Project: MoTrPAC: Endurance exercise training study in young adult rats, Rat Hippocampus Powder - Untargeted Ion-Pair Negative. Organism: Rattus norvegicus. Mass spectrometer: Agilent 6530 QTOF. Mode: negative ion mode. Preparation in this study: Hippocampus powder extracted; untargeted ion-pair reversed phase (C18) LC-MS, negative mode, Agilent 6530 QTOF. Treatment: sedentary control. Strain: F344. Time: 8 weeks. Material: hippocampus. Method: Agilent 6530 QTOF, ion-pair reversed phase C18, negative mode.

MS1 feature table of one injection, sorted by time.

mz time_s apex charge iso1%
675.038 797 2.0e3 1 59
687.037 797 1.9e3 - -
829.058 797 1.5e3 - -
563.027 797 1.4e3 - -
716.047 797 1.4e3 - -
599.017 797 1.3e3 1 59
635.040 797 1.3e3 - -
915.051 797 1.1e3 - -
758.044 797 1.1e3 - -
666.034 797 1.1e3 - -
727.044 798 1.8e3 - -
645.033 798 1.6e3 1 66
935.044 798 1.5e3 - -
911.046 798 1.3e3 - -
917.059 798 1.3e3 - -
744.042 798 1.2e3 - -
879.045 798 1.2e3 - -
713.038 799 2.1e3 1 48
619.034 799 1.5e3 - -
875.059 799 1.3e3 - -
931.052 799 9.5e2 - -
633.035 800 2.4e3 - -
673.038 800 2.0e3 - -
639.035 800 1.9e3 - -
787.051 800 1.9e3 - -
815.040 800 1.8e3 - -
647.040 800 1.7e3 - -
893.057 800 1.4e3 - -
790.046 800 1.3e3 - -
780.053 800 1.3e3 - -
738.036 800 1.1e3 - -
989.049 800 1.1e3 - -
855.052 801 2.2e3 - -
781.050 801 1.7e3 - -
631.031 801 1.6e3 1 66
963.065 801 1.5e3 - -
597.040 801 1.4e3 - -
722.047 801 1.3e3 - -
672.046 801 1.2e3 - -
808.051 801 1.2e3 - -
809.043 802 2.6e3 - -
859.054 802 1.8e3 - -
701.043 802 1.8e3 - -
923.061 802 1.4e3 - -
554.007 802 1.3e3 - -
561.015 802 1.1e3 - -
624.032 802 1.1e3 - -
947.064 802 1.0e3 - -
969.061 802 9.4e2 - -
711.034 803 2.3e3 - -
691.047 803 2.2e3 - -
873.049 803 1.9e3 - -
677.045 803 1.9e3 - -
901.059 803 1.7e3 - -
587.016 803 1.5e3 - -
638.033 803 1.1e3 - -
806.045 803 1.0e3 - -
585.021 803 1.0e3 - -
830.054 803 9.6e2 - -
667.042 804 1.6e3 - -
907.052 804 1.5e3 - -
623.031 804 1.5e3 - -
613.034 804 1.4e3 1 61
684.042 804 1.4e3 - -
826.053 804 1.4e3 - -
752.052 804 1.2e3 - -
636.022 804 1.1e3 - -
876.053 804 1.0e3 - -
696.026 804 9.4e2 - -
791.043 805 2.9e3 - -
737.047 805 2.4e3 - -
649.029 805 2.0e3 - -
514.285 805 1.8e3 - -
115.921 805 1.6e3 - -
643.035 805 1.5e3 - -
585.328 805 1.4e3 - -
808.064 805 1.2e3 - -
648.033 805 1.2e3 - -
706.047 805 1.2e3 - -
961.054 805 1.2e3 - -
842.065 805 1.1e3 - -
708.044 805 1.1e3 - -
788.061 805 1.1e3 - -
732.064 805 1.0e3 - -
699.038 806 2.3e3 - -
669.029 806 2.0e3 - -
786.048 806 1.7e3 - -
867.050 806 1.6e3 - -
734.062 806 1.5e3 - -
925.069 806 1.4e3 - -
605.027 806 1.4e3 - -
458.239 806 1.4e3 - -
854.052 806 1.4e3 - -
511.016 806 1.3e3 - -
710.051 806 1.2e3 - -
937.065 806 1.2e3 - -
909.063 806 1.2e3 - -
567.020 806 1.1e3 - -
545.016 806 1.1e3 - -
874.050 806 9.5e2 - -
